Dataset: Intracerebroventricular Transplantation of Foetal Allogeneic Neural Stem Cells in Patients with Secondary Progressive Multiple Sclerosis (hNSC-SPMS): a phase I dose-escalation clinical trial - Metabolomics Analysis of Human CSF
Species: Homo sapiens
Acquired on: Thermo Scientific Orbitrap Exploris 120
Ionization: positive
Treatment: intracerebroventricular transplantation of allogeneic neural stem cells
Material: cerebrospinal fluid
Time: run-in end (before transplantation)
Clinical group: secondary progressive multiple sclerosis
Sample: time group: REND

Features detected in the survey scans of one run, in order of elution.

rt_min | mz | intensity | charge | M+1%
3.86 | 299.0618 | 1.4e5 | - | -
3.86 | 96.0109 | 1.4e5 | - | -
3.86 | 264.8730 | 1.1e5 | - | -
3.86 | 405.8245 | 2.1e5 | - | -
3.86 | 702.2142 | 2.1e5 | - | -
3.86 | 334.0466 | 2.0e5 | - | -
3.87 | 105.0164 | 2.7e5 | - | -
3.87 | 110.0061 | 2.6e5 | - | -
3.87 | 101.0119 | 2.4e5 | - | -
3.87 | 120.0256 | 2.1e5 | - | -
3.87 | 110.0322 | 2.0e5 | - | -
3.87 | 300.9205 | 1.9e5 | - | -
3.87 | 78.5003 | 1.8e5 | - | -
3.87 | 279.2320 | 1.4e5 | - | -
3.87 | 127.9723 | 1.4e5 | - | -
3.87 | 296.5381 | 2.9e5 | - | -
3.87 | 125.5356 | 2.9e5 | - | -
3.87 | 249.5929 | 2.8e5 | - | -
3.87 | 113.0295 | 2.5e5 | - | -
3.87 | 333.5475 | 1.8e5 | - | -
3.87 | 119.5171 | 1.8e5 | - | -
3.88 | 119.5230 | 4.4e5 | - | -
3.88 | 141.9950 | 2.9e5 | - | -
3.88 | 143.9589 | 2.6e5 | - | -
3.88 | 369.3516 | 1.4e5 | - | -
3.88 | 78.5005 | 1.3e5 | - | -
3.88 | 259.8940 | 1.2e5 | - | -
3.88 | 131.0350 | 5.2e5 | - | -
3.88 | 129.9790 | 2.6e5 | - | -
3.88 | 429.0889 | 2.0e5 | - | -
3.88 | 690.2819 | 2.0e5 | - | -
3.88 | 287.9802 | 1.9e5 | - | -
3.88 | 279.9002 | 1.3e5 | - | -
3.88 | 300.0552 | 3.3e5 | - | -
3.88 | 556.1731 | 3.0e5 | - | -
3.88 | 272.2302 | 1.7e5 | - | -
3.89 | 174.9533 | 5.4e5 | - | -
3.89 | 132.0037 | 2.7e5 | - | -
3.89 | 182.9619 | 2.0e5 | - | -
3.89 | 119.5138 | 2.0e5 | - | -
3.89 | 595.1558 | 1.9e5 | - | -
3.89 | 535.1706 | 1.8e5 | - | -
3.89 | 668.1777 | 1.4e5 | - | -
3.89 | 98.5224 | 1.3e5 | - | -
3.89 | 269.1384 | 1.0e5 | - | -
3.89 | 891.8467 | 4.3e5 | - | -
3.89 | 193.9891 | 2.3e5 | - | -
3.89 | 83.0605 | 2.0e5 | - | -
3.89 | 110.5416 | 1.4e5 | - | -
3.90 | 318.8867 | 4.7e5 | - | -
3.90 | 955.1194 | 3.4e5 | - | -
3.90 | 594.1585 | 2.9e5 | - | -
3.90 | 737.7320 | 2.1e5 | - | -
3.90 | 110.0089 | 2.1e5 | - | -
3.90 | 114.0735 | 1.8e5 | - | -
3.90 | 160.9644 | 1.2e5 | - | -
3.90 | 115.9642 | 8.4e5 | - | -
3.90 | 173.0301 | 4.8e5 | - | -
3.90 | 891.6452 | 3.1e5 | - | -
3.90 | 890.5786 | 2.7e5 | - | -
3.91 | 119.0294 | 5.7e5 | - | -
3.91 | 835.7321 | 2.8e5 | - | -
3.91 | 131.9299 | 2.2e5 | - | -
3.91 | 320.8837 | 1.7e5 | - | -
3.92 | 156.9906 | 8.2e5 | - | -
3.92 | 131.0351 | 2.8e5 | - | -
3.92 | 555.1764 | 4.3e5 | - | -
3.92 | 891.3116 | 4.2e5 | - | -
3.92 | 955.3351 | 2.8e5 | - | -
3.92 | 165.9942 | 1.1e5 | - | -
3.92 | 890.6476 | 2.6e5 | - | -
3.92 | 835.8566 | 2.4e5 | - | -
3.92 | 895.1750 | 2.3e5 | - | -
3.92 | 199.0294 | 1.3e5 | - | -
3.93 | 891.4465 | 5.9e5 | - | -
3.93 | 96.9609 | 1.4e5 | - | -
3.93 | 955.1912 | 3.6e5 | - | -
3.93 | 282.9104 | 2.3e5 | - | -
3.93 | 165.9828 | 1.8e5 | - | -
3.93 | 114.5184 | 1.4e5 | - | -
3.93 | 785.8630 | 1.4e5 | - | -
3.94 | 835.9185 | 3.3e5 | - | -
3.94 | 785.8059 | 2.3e5 | - | -
3.94 | 203.0855 | 1.5e5 | - | -
3.94 | 955.0490 | 3.4e5 | - | -
3.94 | 300.9206 | 1.4e5 | - | -
3.94 | 114.0551 | 1.2e5 | - | -
3.94 | 300.5555 | 1.2e5 | - | -
3.95 | 955.2641 | 4.1e5 | - | -
3.95 | 631.1930 | 1.2e5 | - | -
3.95 | 891.3800 | 4.8e5 | - | -
3.95 | 956.4763 | 2.0e5 | - | -
3.95 | 181.9951 | 1.4e5 | - | -
3.96 | 247.9433 | 1.9e5 | - | -
3.96 | 535.1704 | 1.4e5 | - | -
3.96 | 891.7143 | 3.1e5 | - | -
3.96 | 835.2332 | 1.3e5 | - | -
3.96 | 338.3419 | 1.1e5 | - | -
3.96 | 167.9863 | 1.1e5 | - | -
3.96 | 259.8941 | 1.0e5 | - | -
3.97 | 891.5131 | 4.9e5 | - | -
3.97 | 954.1220 | 2.9e5 | - | -
3.97 | 101.0117 | 1.4e5 | - | -
3.97 | 70.0126 | 1.0e5 | - | -
3.97 | 140.0683 | 1.3e5 | - | -
3.97 | 91.0277 | 1.3e5 | - | -
3.97 | 120.5257 | 1.1e5 | - | -
3.97 | 142.9911 | 1.0e5 | - | -
3.97 | 110.5416 | 1.0e5 | - | -
3.97 | 115.9642 | 7.6e5 | - | -
3.97 | 246.8625 | 1.4e5 | - | -
3.97 | 835.1718 | 1.4e5 | - | -
3.97 | 522.1365 | 1.0e5 | - | -
3.97 | 224.9919 | 8.9e4 | - | -
3.98 | 156.9906 | 8.5e5 | - | -
3.98 | 165.9941 | 1.4e5 | - | -
3.98 | 103.0086 | 8.8e4 | - | -
3.98 | 185.9890 | 8.5e4 | - | -
3.98 | 119.5141 | 8.2e4 | - | -
3.98 | 429.0889 | 1.7e5 | - | -
3.98 | 113.5175 | 1.6e5 | - | -
3.98 | 138.4800 | 1.3e5 | - | -
3.98 | 67.9959 | 1.1e5 | - | -
3.98 | 184.9893 | 7.4e4 | - | -
3.99 | 132.9757 | 9.8e4 | - | -
3.99 | 78.5001 | 8.7e4 | - | -
3.99 | 168.9987 | 1.2e5 | - | -
3.99 | 83.5359 | 1.1e5 | - | -
3.99 | 114.0216 | 8.9e4 | - | -
3.99 | 160.9719 | 8.9e4 | - | -
3.99 | 343.2480 | 7.6e4 | - | -
3.99 | 411.0937 | 7.4e4 | - | -
4.00 | 145.0353 | 3.3e5 | - | -
4.00 | 119.5166 | 1.6e5 | - | -
4.00 | 355.2845 | 9.3e4 | - | -
4.00 | 199.1805 | 9.0e4 | - | -
4.00 | 188.9786 | 8.7e4 | - | -
4.00 | 257.2112 | 7.9e4 | - | -
4.00 | 119.0294 | 3.4e5 | - | -
4.00 | 890.5126 | 1.7e5 | - | -
4.00 | 161.9696 | 1.0e5 | - | -
4.00 | 80.0496 | 9.8e4 | - | -
4.00 | 84.0809 | 7.4e4 | - | -
4.01 | 333.5475 | 1.2e5 | - | -
4.01 | 334.0463 | 1.2e5 | - | -
4.01 | 83.0377 | 1.0e5 | - | -
4.01 | 890.3788 | 1.6e5 | - | -
4.01 | 234.6336 | 1.6e5 | - | -
4.01 | 111.5302 | 1.0e5 | - | -
4.01 | 195.0876 | 8.1e4 | - | -
4.01 | 158.1540 | 7.0e4 | - | -
4.02 | 115.9642 | 7.3e5 | - | -
4.02 | 181.9956 | 1.8e5 | - | -
4.02 | 123.0405 | 9.3e4 | - | -
4.02 | 148.0185 | 8.5e4 | - | -
4.02 | 557.1740 | 7.7e4 | - | -
4.02 | 143.9969 | 8.2e4 | - | -
4.02 | 114.9609 | 6.4e4 | - | -
4.03 | 175.4918 | 8.9e4 | - | -
4.03 | 94.5469 | 7.9e4 | - | -
4.03 | 166.9907 | 6.9e4 | - | -
4.03 | 113.5175 | 1.7e5 | - | -
4.03 | 300.5553 | 9.8e4 | - | -
4.03 | 503.1078 | 7.1e4 | - | -
4.04 | 111.0234 | 2.2e5 | - | -
4.04 | 132.0353 | 1.2e5 | - | -
4.04 | 448.1173 | 1.0e5 | - | -
4.04 | 264.8729 | 6.8e4 | - | -
4.04 | 313.2377 | 6.7e4 | - | -
4.04 | 178.9750 | 6.5e4 | - | -
4.04 | 160.9836 | 6.3e4 | - | -
4.04 | 118.0864 | 9.1e5 | - | -
4.04 | 94.5458 | 1.5e5 | - | -
4.04 | 247.4677 | 7.4e4 | - | -
4.05 | 119.0294 | 3.1e5 | - | -
4.05 | 101.0117 | 8.8e4 | - | -
4.05 | 129.5357 | 8.2e4 | - | -
4.05 | 79.0179 | 7.2e4 | - | -
4.05 | 356.0696 | 7.1e4 | - | -
4.05 | 357.0672 | 5.5e4 | - | -
4.05 | 102.0095 | 1.3e5 | - | -
4.05 | 538.1501 | 1.0e5 | - | -
4.05 | 131.0225 | 9.5e4 | - | -
4.05 | 191.0012 | 9.4e4 | - | -
4.05 | 102.1280 | 6.3e4 | - | -
4.05 | 130.9790 | 6.2e4 | - | -
4.06 | 385.3466 | 7.3e4 | - | -
4.06 | 113.5186 | 5.1e4 | - | -
4.06 | 181.9959 | 1.7e5 | - | -
4.06 | 285.2061 | 9.1e4 | - | -
4.06 | 195.9934 | 6.0e5 | - | -
4.06 | 259.5287 | 8.5e4 | - | -
4.06 | 249.9573 | 8.5e4 | - | -
4.06 | 224.9918 | 7.0e4 | - | -
4.06 | 187.1263 | 6.6e4 | - | -
4.07 | 113.0295 | 1.4e5 | - | -
4.07 | 299.9127 | 1.4e5 | - | -
4.07 | 114.5165 | 7.6e4 | - | -
4.07 | 184.9609 | 5.8e4 | - | -
4.07 | 133.9747 | 1.4e5 | - | -
4.07 | 106.0220 | 5.1e4 | - | -
4.08 | 93.0043 | 2.0e5 | - | -
4.08 | 91.0277 | 8.4e4 | - | -
4.08 | 261.4652 | 8.2e4 | - | -
4.08 | 355.2845 | 7.8e4 | - | -
4.08 | 76.0393 | 7.7e4 | - | -
4.08 | 115.5221 | 6.9e4 | - | -
4.08 | 83.0388 | 6.6e4 | - | -
4.08 | 288.8926 | 5.8e4 | - | -
4.08 | 127.9723 | 5.3e4 | - | -
4.08 | 98.0162 | 1.8e5 | - | -
4.08 | 173.9886 | 9.7e4 | - | -
4.08 | 610.1846 | 8.7e4 | - | -
4.08 | 132.0656 | 5.8e4 | - | -
4.08 | 122.0194 | 5.4e4 | - | -
4.09 | 155.9872 | 9.2e4 | - | -
4.09 | 160.9722 | 8.6e4 | - | -
4.09 | 539.1471 | 7.4e4 | - | -
4.09 | 295.8830 | 5.8e4 | - | -
4.09 | 99.0443 | 5.4e4 | - | -
4.09 | 221.9940 | 5.7e4 | - | -
4.10 | 242.9825 | 1.9e5 | - | -
4.10 | 119.5172 | 8.6e4 | - | -
4.10 | 119.9572 | 6.7e4 | - | -
4.10 | 100.9320 | 6.2e4 | - | -
4.10 | 197.9924 | 9.7e4 | - | -
4.10 | 184.9609 | 6.8e4 | - | -
4.10 | 746.1551 | 5.2e4 | - | -
4.10 | 175.9804 | 5.0e4 | - | -
4.10 | 289.8893 | 5.0e4 | - | -
4.10 | 227.9828 | 1.2e5 | - | -
4.10 | 363.7900 | 5.4e4 | - | -
4.11 | 98.0140 | 3.8e5 | - | -
4.11 | 98.0162 | 1.3e5 | - | -
4.11 | 89.0027 | 9.4e4 | - | -
4.11 | 234.9566 | 9.2e4 | - | -
4.11 | 411.0938 | 7.6e4 | - | -
4.11 | 87.0806 | 6.4e4 | - | -
4.11 | 200.9904 | 6.0e4 | - | -
4.11 | 119.5173 | 1.0e5 | - | -
4.11 | 111.5302 | 1.0e5 | - | -
4.11 | 189.9798 | 6.2e4 | - | -
4.12 | 156.9758 | 8.6e4 | - | -
4.12 | 155.0703 | 6.1e4 | - | -
4.12 | 487.1098 | 5.7e4 | - | -
4.12 | 117.0252 | 5.1e4 | - | -
4.12 | 91.0276 | 9.4e4 | - | -
4.12 | 657.2274 | 5.2e4 | - | -
4.12 | 251.9347 | 5.0e4 | - | -
4.13 | 90.5071 | 9.2e5 | - | -
4.13 | 184.9855 | 7.4e5 | - | -
4.13 | 156.9906 | 4.5e5 | - | -
4.13 | 147.9705 | 2.1e5 | - | -
4.13 | 300.5553 | 6.9e4 | - | -
4.13 | 120.5258 | 6.7e4 | - | -
4.13 | 160.9716 | 5.8e4 | - | -
4.13 | 114.0216 | 5.5e4 | - | -
4.13 | 100.0395 | 5.0e4 | - | -
4.13 | 98.0142 | 3.5e5 | - | -
4.13 | 404.8165 | 9.3e4 | - | -
4.13 | 169.9976 | 8.0e4 | - | -
4.13 | 114.9608 | 6.0e4 | - | -
4.13 | 213.9828 | 5.4e4 | - | -
4.13 | 100.1124 | 5.0e4 | - | -
4.13 | 537.1663 | 5.0e4 | - | -
4.14 | 186.9926 | 9.8e4 | - | -
4.14 | 103.0087 | 8.5e4 | - | -
4.14 | 69.4948 | 7.0e4 | - | -
4.14 | 217.9985 | 6.3e4 | - | -
4.14 | 107.0199 | 2.4e5 | - | -
4.14 | 78.9990 | 9.8e4 | - | -
4.14 | 170.4879 | 7.1e4 | - | -
4.14 | 105.9538 | 5.6e4 | - | -
4.14 | 288.8926 | 5.0e4 | - | -
4.15 | 304.8916 | 2.2e5 | - | -
4.15 | 159.9648 | 1.5e5 | - | -
4.15 | 128.9509 | 1.3e5 | - | -
4.15 | 185.9889 | 5.7e4 | - | -
4.15 | 129.0547 | 5.0e4 | - | -
4.15 | 118.0864 | 7.7e5 | - | -
4.15 | 294.8629 | 6.8e4 | - | -
4.15 | 248.1476 | 6.0e4 | - | -
4.15 | 109.5155 | 5.4e4 | - | -
4.15 | 342.3085 | 5.2e4 | - | -
4.15 | 169.9602 | 5.1e4 | - | -
4.16 | 221.0346 | 7.1e4 | - | -
4.17 | 130.9665 | 5.8e5 | - | -
4.17 | 159.9623 | 1.1e5 | - | -
4.17 | 537.1663 | 6.7e4 | - | -
4.17 | 153.9934 | 5.7e4 | - | -
4.17 | 119.0295 | 2.5e5 | - | -
4.17 | 113.0294 | 1.2e5 | - | -
4.17 | 89.0109 | 1.1e5 | - | -
4.17 | 99.0443 | 7.2e4 | - | -
4.18 | 156.9660 | 2.4e5 | - | -
4.18 | 241.2162 | 7.2e4 | - | -
4.18 | 115.0173 | 7.2e4 | - | -
4.18 | 114.5165 | 5.8e4 | - | -
4.18 | 295.8831 | 5.5e4 | - | -
4.18 | 246.8624 | 5.1e4 | - | -
4.18 | 746.1552 | 5.0e4 | - | -
4.18 | 118.0864 | 9.1e5 | - | -
4.18 | 93.5040 | 1.8e5 | - | -
4.18 | 114.0171 | 1.1e5 | - | -
4.18 | 249.9572 | 5.6e4 | - | -
4.19 | 98.0141 | 3.2e5 | - | -
4.19 | 107.0199 | 2.8e5 | - | -
4.19 | 70.0126 | 1.2e5 | - | -
4.19 | 101.0119 | 8.1e4 | - | -
4.19 | 92.5035 | 5.4e4 | - | -
4.19 | 155.1066 | 5.0e4 | - | -
4.19 | 181.9959 | 1.2e5 | - | -
4.19 | 200.9907 | 6.0e4 | - | -
4.19 | 213.9462 | 5.3e4 | - | -
4.19 | 174.9765 | 5.5e4 | - | -
4.19 | 160.9710 | 5.2e4 | - | -
4.20 | 191.0012 | 8.5e4 | - | -
4.20 | 90.5070 | 7.8e5 | - | -
4.20 | 75.0998 | 6.2e4 | - | -
4.20 | 154.0443 | 5.0e4 | - | -
4.21 | 162.9982 | 8.3e4 | - | -
4.21 | 178.9750 | 6.1e4 | - | -
4.21 | 561.1292 | 5.3e4 | - | -
4.21 | 87.5059 | 5.1e4 | - | -
4.21 | 116.9621 | 7.8e4 | - | -
4.21 | 596.1386 | 5.9e4 | - | -
4.21 | 373.0807 | 5.1e4 | - | -
4.22 | 98.0162 | 1.4e5 | - | -
4.22 | 204.9668 | 1.2e5 | - | -
4.22 | 234.6336 | 6.0e4 | - | -
4.22 | 119.5174 | 8.5e4 | - | -
4.22 | 303.8839 | 5.3e4 | - | -
4.23 | 184.9855 | 5.2e5 | 1 | 9
4.23 | 145.0496 | 5.1e5 | - | -
4.23 | 257.2669 | 5.2e4 | - | -
4.23 | 119.0295 | 1.8e5 | - | -
4.23 | 152.0706 | 5.6e4 | - | -
4.23 | 172.9961 | 5.2e4 | - | -
4.23 | 149.9404 | 5.1e4 | - | -
4.24 | 94.0034 | 7.3e4 | - | -
4.24 | 704.2121 | 5.2e4 | - | -
4.24 | 148.9770 | 4.5e5 | - | -
4.24 | 476.3219 | 5.2e4 | - | -
4.25 | 184.9855 | 4.9e5 | - | -
4.25 | 114.0172 | 9.0e4 | - | -
4.25 | 297.0368 | 6.5e4 | - | -
4.25 | 225.1848 | 5.1e4 | - | -
4.25 | 596.1379 | 6.2e4 | - | -
4.25 | 69.4950 | 6.0e4 | - | -
4.25 | 74.0601 | 5.3e4 | - | -
4.26 | 113.0295 | 7.3e4 | - | -
4.26 | 78.5003 | 5.0e4 | - | -
4.28 | 119.5174 | 7.3e4 | - | -
4.28 | 89.0026 | 5.7e4 | - | -
4.28 | 90.5071 | 6.3e5 | - | -
4.28 | 120.5257 | 7.2e4 | - | -
4.28 | 95.0440 | 5.8e4 | - | -
4.29 | 95.5019 | 5.6e4 | - | -
4.30 | 92.5036 | 5.7e4 | - | -
4.30 | 109.5155 | 5.6e4 | - | -
4.30 | 178.9750 | 5.6e4 | - | -
4.30 | 234.6337 | 5.5e4 | - | -
4.31 | 119.0294 | 1.6e5 | - | -
4.31 | 391.1089 | 5.3e4 | - | -
4.31 | 267.2319 | 5.1e4 | - | -
4.31 | 118.0864 | 8.4e5 | - | -
4.31 | 113.0295 | 9.0e4 | - | -
4.31 | 181.9958 | 7.3e4 | - | -
4.32 | 102.5094 | 9.4e4 | - | -
4.32 | 584.2051 | 6.3e4 | - | -
4.32 | 78.5003 | 6.3e4 | - | -
4.32 | 112.5197 | 1.5e5 | - | -
4.32 | 84.0809 | 7.1e4 | - | -
4.32 | 160.9718 | 5.3e4 | - | -
4.33 | 67.9958 | 5.3e4 | - | -
4.33 | 509.1889 | 5.2e4 | - | -
4.33 | 127.9795 | 6.4e4 | - | -
4.34 | 235.9598 | 5.3e4 | - | -
4.35 | 112.5196 | 1.4e5 | - | -
4.35 | 300.5556 | 5.2e4 | - | -
4.36 | 101.0118 | 8.1e4 | - | -
4.36 | 115.0173 | 7.0e4 | - | -
4.36 | 201.1121 | 5.4e4 | - | -
4.36 | 90.5071 | 5.6e5 | - | -
4.36 | 115.9642 | 3.5e5 | - | -
4.36 | 160.9720 | 5.6e4 | - | -
4.36 | 343.2480 | 5.0e4 | - | -
4.37 | 91.0087 | 6.6e4 | - | -
4.37 | 181.9958 | 7.7e4 | - | -
4.37 | 103.9557 | 5.4e4 | - | -
4.37 | 94.5457 | 5.0e4 | - | -
4.38 | 109.5155 | 5.7e4 | - | -
4.39 | 115.9642 | 3.0e5 | - | -
4.39 | 119.0294 | 1.3e5 | - | -
4.39 | 297.0368 | 5.1e4 | - | -
4.39 | 171.1012 | 5.0e4 | - | -
4.41 | 181.9958 | 5.5e4 | - | -
4.42 | 118.0864 | 8.5e5 | - | -
4.42 | 98.0161 | 1.0e5 | - | -
4.42 | 170.4879 | 7.1e4 | - | -
